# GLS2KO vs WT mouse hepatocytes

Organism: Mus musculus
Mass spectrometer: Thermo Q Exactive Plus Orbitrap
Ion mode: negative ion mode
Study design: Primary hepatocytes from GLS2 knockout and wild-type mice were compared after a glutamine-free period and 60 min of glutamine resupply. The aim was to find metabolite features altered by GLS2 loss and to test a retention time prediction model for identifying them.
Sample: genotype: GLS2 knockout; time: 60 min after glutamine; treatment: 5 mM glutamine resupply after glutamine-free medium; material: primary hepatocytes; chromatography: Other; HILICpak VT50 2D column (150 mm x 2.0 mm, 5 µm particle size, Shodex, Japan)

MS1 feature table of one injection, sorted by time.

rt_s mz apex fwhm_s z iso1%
1470 126.7597 1.2e5 7 - -
1470 126.8851 5.9e4 13 - -
1470 126.5563 5.1e4 22 - -
1470 126.9253 5.4e4 13 - -
1472 126.8585 6.6e4 8 - -
1473 300.0492 1.3e5 17 1 10
1473 126.9246 5.8e4 5 - -
1473 145.0618 3.7e4 19 - -
1475 129.0193 4.8e4 20 - -
1475 126.8853 4.3e4 6 - -
1475 145.0142 4.3e4 27 - -
1475 126.8755 3.2e4 21 - -
1476 72.9931 9.8e4 21 - -
1478 147.0299 1.1e5 12 - -
1478 99.0496 5.4e4 6 - -
1478 75.0751 4.2e4 6 - -
1478 74.9422 3.8e4 6 - -
1478 277.2697 3.3e4 6 - -
1479 229.0119 5.0e4 30 - -
1480 126.9268 3.2e4 6 - -
1481 126.2141 6.8e4 8 - -
1481 126.8585 5.8e4 4 - -
1482 127.6015 5.3e4 13 - -
1485 126.8580 5.5e4 5 - -
1485 126.8845 4.3e4 7 - -
1487 68.0142 1.3e5 8 - -
1487 126.7598 1.1e5 6 - -
1490 78.9590 3.5e4 41 - -
1491 101.0244 1.2e5 4 1 3
1491 126.9516 6.0e4 18 - -
1491 127.2547 3.0e4 10 - -
1492 72.9931 1.0e5 16 - -
1494 68.0142 1.7e5 6 - -
1494 126.9248 8.3e4 7 - -
1494 126.8841 8.3e4 5 - -
1494 126.8581 5.7e4 10 - -
1494 171.0411 4.5e4 14 - -
1494 116.0353 9.8e4 18 - -
1494 74.9422 3.9e4 5 - -
1494 145.0618 2.9e4 51 - -
1495 106.0411 1.7e5 32 - -
1495 98.8484 4.2e4 4 - -
1495 276.3285 3.1e4 4 - -
1496 65.0145 2.1e5 115 - -
1496 323.9717 1.1e5 113 - -
1496 87.0087 9.7e4 166 - -
1496 378.0400 3.5e4 45 - -
1497 127.6022 1.0e5 10 - -
1497 126.2133 1.0e5 10 - -
1497 189.0517 7.1e4 13 - -
1497 126.9518 6.6e4 10 - -
1497 264.8171 6.2e4 129 - -
1498 126.8851 6.3e4 11 - -
1498 301.9897 2.9e4 66 - -
1499 134.0472 1.4e5 12 - -
1499 262.8798 4.7e4 110 - -
1500 96.9696 2.0e5 46 - -
1500 68.0141 1.4e5 5 - -
1500 72.9931 1.2e5 16 - -
1500 98.8487 3.7e4 5 - -
1503 126.8849 6.8e4 6 - -
1503 75.0751 4.5e4 8 - -
1503 277.2701 4.3e4 5 - -
1504 292.7733 1.6e5 121 - -
1504 126.9517 6.4e4 3 - -
1504 99.0496 5.1e4 3 - -
1504 74.9422 3.1e4 8 - -
1504 473.8660 3.0e4 37 - -
1505 126.5564 5.2e4 4 - -
1506 74.9425 3.9e4 4 - -
1507 127.0514 2.5e5 5 - -
1507 203.0674 3.1e4 13 - -
1507 126.2138 7.9e4 8 - -
1509 127.6019 6.9e4 3 - -
1512 99.0496 5.7e4 6 - -
1512 75.0751 5.1e4 6 - -
1512 98.8483 4.9e4 6 - -
1512 74.9422 4.7e4 5 - -
1512 277.2700 4.4e4 6 - -
1512 276.3279 4.0e4 6 - -
1514 126.8580 6.4e4 6 - -
1515 68.0142 1.5e5 22 - -
1515 126.8748 3.1e4 3 - -
1515 126.8852 3.1e4 5 - -
1515 126.9255 3.7e4 6 - -
1517 120.0567 5.4e4 121 - -
1517 234.8986 4.1e4 54 - -
1518 126.2141 7.9e4 9 - -
1522 127.6017 8.0e4 11 - -
1522 74.9427 3.4e4 4 - -
1522 98.8489 3.4e4 7 - -
1522 96.0092 3.0e4 14 - -
1522 157.0520 2.9e4 8 - -
1523 72.9931 1.0e5 27 - -
1523 126.8843 7.4e4 10 - -
1523 126.9247 6.6e4 14 - -
1524 126.9241 4.1e4 4 - -
1525 126.8582 6.6e4 7 - -
1525 126.5564 4.9e4 15 - -
1525 127.2545 3.5e4 10 - -
1527 158.9785 2.4e5 104 - -
1527 126.7592 2.3e5 4 - -
1528 126.8849 7.3e4 9 - -
1528 126.9515 6.6e4 8 - -
1528 391.9593 3.2e4 62 - -
1529 127.0523 7.3e4 4 - -
1530 68.0142 1.4e5 8 - -
1531 91.0302 4.0e4 18 - -
1531 126.9342 3.3e4 10 - -
1532 126.8844 6.8e4 4 - -
1533 126.2133 8.4e4 9 - -
1534 126.8848 7.6e4 4 - -
1534 126.9257 5.8e4 11 - -
1535 126.7596 1.4e5 5 - -
1535 68.0142 1.3e5 5 - -
1536 172.9105 3.9e4 36 - -
1537 134.0472 1.4e5 31 - -
1537 159.9794 3.2e4 87 - -
1537 126.9517 6.8e4 27 - -
1539 126.9257 5.7e4 13 - -
1539 75.0751 3.6e4 4 - -
1540 126.8583 5.9e4 10 - -
1541 126.8577 4.1e4 6 - -
1543 72.9931 1.0e5 6 - -
1544 134.0471 1.6e5 5 - -
1544 127.0520 1.5e5 7 - -
1544 126.2139 9.1e4 6 - -
1544 414.0437 1.5e5 16 1 14
1544 68.0142 1.3e5 11 - -
1544 495.9501 8.8e4 17 1 11
1544 473.9685 7.9e4 17 - -
1545 76.0122 6.9e4 6 - -
1545 482.0310 5.2e4 16 - -
1546 91.0302 2.9e4 13 - -
1547 126.8596 2.9e4 4 - -
1548 127.6027 4.8e4 14 - -
1548 127.2543 3.7e4 6 - -
1549 134.0471 1.6e5 9 1 8
1549 96.9696 9.7e4 3 - -
1549 126.2130 7.2e4 13 - -
1549 127.6024 7.0e4 7 - -
1549 126.5563 5.7e4 18 3 40
1549 99.0495 5.6e4 13 - -
1551 160.9761 3.2e4 80 - -
1551 72.9931 9.5e4 7 - -
1551 126.9247 4.9e4 10 - -
1551 75.0750 3.2e4 13 - -
1553 126.8844 7.2e4 8 - -
1553 91.0301 3.4e4 10 - -
1554 126.9253 7.8e4 4 - -
1554 126.8582 5.5e4 10 - -
1555 72.9931 1.3e5 14 - -
1555 98.8483 4.7e4 19 - -
1555 74.9422 3.5e4 10 - -
1557 218.0670 7.7e4 13 - -
1557 126.9517 6.6e4 18 - -
1558 106.0411 1.9e5 14 - -
1558 127.2545 3.2e4 13 - -
1560 101.0244 1.1e5 84 - -
1560 127.6019 8.5e4 14 - -
1560 126.2136 8.2e4 8 - -
1560 126.8584 6.8e4 11 - -
1560 126.9511 4.2e4 5 - -
1562 126.9348 3.4e4 4 - -
1563 126.9251 6.8e4 4 - -
1563 126.8850 6.6e4 15 - -
1565 248.9605 1.3e5 4 - -
1565 164.9570 1.3e5 4 - -
1565 116.0354 1.1e5 135 - -
1565 180.9731 9.6e4 4 - -
1565 126.9256 8.4e4 4 - -
1565 78.9590 7.9e4 4 - -
1565 316.9482 7.3e4 10 - -
1565 157.0520 3.3e4 22 - -
1565 254.9263 3.1e4 4 - -
1565 384.9358 3.0e4 4 - -
1565 126.7589 2.0e5 6 - -
1566 134.0471 1.7e5 17 - -
1567 196.0228 6.2e4 12 - -
1567 112.0405 5.0e4 19 - -
1567 126.8578 4.1e4 4 - -
1567 91.0302 3.7e4 9 - -
1569 174.0408 8.1e4 13 1 10
1569 74.0248 4.0e4 17 - -
1569 100.9609 3.5e4 26 - -
1572 126.9520 5.7e4 10 - -
1574 68.0142 1.5e5 50 - -
1574 76.0121 1.0e5 35 - -
1574 99.0496 5.8e4 9 - -
1574 98.8483 5.0e4 4 - -
1576 127.0518 2.4e5 4 - -
1576 126.7597 1.8e5 4 - -
1576 72.9931 1.3e5 12 - -
1576 99.0502 3.3e4 6 - -
1577 126.2134 6.1e4 16 - -
1577 130.0408 3.9e4 80 - -
1578 540.0535 2.4e5 24 1 17
1578 730.0929 1.2e5 26 - -
1578 790.0191 4.4e4 23 1 30
1580 127.0519 8.2e4 8 - -
